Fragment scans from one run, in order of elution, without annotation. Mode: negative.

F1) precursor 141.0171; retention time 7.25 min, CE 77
strong (>30%): 59.014

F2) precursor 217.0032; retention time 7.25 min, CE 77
strong (>30%): 59.014
medium (5-30%): 174.993 217.003

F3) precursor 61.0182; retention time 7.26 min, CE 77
strong (>30%): 61.018

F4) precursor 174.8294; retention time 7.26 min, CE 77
strong (>30%): 174.829
weak (<5%): 59.014 108.205 108.556

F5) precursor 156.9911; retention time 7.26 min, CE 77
strong (>30%): 59.014
weak (<5%): 65.570 75.764 112.923

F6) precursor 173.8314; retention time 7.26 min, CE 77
strong (>30%): 173.831
medium (5-30%): 92.955 158.829

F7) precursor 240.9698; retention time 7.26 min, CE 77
strong (>30%): 59.014
medium (5-30%): 50.819 64.129 64.685 74.782 86.654

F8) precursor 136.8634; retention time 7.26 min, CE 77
strong (>30%): 136.863
medium (5-30%): 94.981

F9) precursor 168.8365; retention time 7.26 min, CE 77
strong (>30%): 168.837
weak (<5%): 55.918 84.065

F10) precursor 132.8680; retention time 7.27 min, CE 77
strong (>30%): 132.868
weak (<5%): 57.329 64.352 71.072 74.126

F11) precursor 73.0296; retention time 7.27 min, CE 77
strong (>30%): 73.030
medium (5-30%): 52.672

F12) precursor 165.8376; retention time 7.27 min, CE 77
strong (>30%): 165.837
medium (5-30%): 48.061 55.335 142.451

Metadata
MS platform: Thermo Orbitrap Exploris 240
Run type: blank
Run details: material: Bacterial cells
Title: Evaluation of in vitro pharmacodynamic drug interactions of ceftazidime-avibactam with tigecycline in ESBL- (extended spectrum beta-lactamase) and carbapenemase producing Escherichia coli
